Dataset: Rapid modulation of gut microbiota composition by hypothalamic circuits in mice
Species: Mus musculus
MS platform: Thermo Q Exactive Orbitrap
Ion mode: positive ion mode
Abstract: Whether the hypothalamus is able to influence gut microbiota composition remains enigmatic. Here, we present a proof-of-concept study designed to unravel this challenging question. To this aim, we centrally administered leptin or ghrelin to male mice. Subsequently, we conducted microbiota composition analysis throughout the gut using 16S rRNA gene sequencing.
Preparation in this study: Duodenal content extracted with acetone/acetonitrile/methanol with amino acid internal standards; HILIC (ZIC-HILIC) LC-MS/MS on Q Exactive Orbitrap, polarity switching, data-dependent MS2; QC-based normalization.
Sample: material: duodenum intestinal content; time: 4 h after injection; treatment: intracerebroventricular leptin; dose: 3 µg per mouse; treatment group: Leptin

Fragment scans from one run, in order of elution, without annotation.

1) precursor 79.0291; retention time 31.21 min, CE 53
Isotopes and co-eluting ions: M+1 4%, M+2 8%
|m/z (Th)|Height|
|---|---|
|52.0186|100|

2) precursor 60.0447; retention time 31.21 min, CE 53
|m/z (Th)|Height|
|---|---|
|60.0447|8|
|60.0811|100|

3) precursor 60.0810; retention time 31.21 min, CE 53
|m/z (Th)|Height|
|---|---|
|60.0447|8|
|60.0811|100|

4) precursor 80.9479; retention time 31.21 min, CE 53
|m/z (Th)|Height|
|---|---|
|53.9978|46|
|54.0342|100|

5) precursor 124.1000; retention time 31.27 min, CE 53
|m/z (Th)|Height|
|---|---|
|77.0913|100|
|79.0548|28|
|82.9445|34|
|92.0026|42|

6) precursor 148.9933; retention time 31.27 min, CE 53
|m/z (Th)|Height|
|---|---|
|55.6721|100|
|65.0101|72|
|67.6795|80|
|79.5577|86|
|85.3490|91|
|95.4029|86|
|96.2338|80|
|97.7411|81|

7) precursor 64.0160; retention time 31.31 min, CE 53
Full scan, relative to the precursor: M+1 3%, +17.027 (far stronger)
|m/z (Th)|Height|
|---|---|
|61.2235|58|
|64.0184|100|

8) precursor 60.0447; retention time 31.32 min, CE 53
|m/z (Th)|Height|
|---|---|
|53.1160|100|

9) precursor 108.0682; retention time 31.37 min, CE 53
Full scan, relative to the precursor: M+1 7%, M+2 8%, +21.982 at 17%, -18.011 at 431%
|m/z (Th)|Height|
|---|---|
|62.9997|83|
|70.8861|30|
|92.0033|100|
|98.0242|28|

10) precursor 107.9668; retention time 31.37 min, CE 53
|m/z (Th)|Height|
|---|---|
|51.0786|28|
|59.0796|31|
|61.9021|31|
|62.9997|100|
|67.0293|40|
|67.0419|40|

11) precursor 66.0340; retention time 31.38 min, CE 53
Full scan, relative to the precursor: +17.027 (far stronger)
|m/z (Th)|Height|
|---|---|
|66.0340|100|

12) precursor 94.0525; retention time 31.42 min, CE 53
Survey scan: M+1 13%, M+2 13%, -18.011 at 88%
|m/z (Th)|Height|
|---|---|
|52.0185|51|
|74.0388|42|
|91.9993|89|
|92.0049|100|
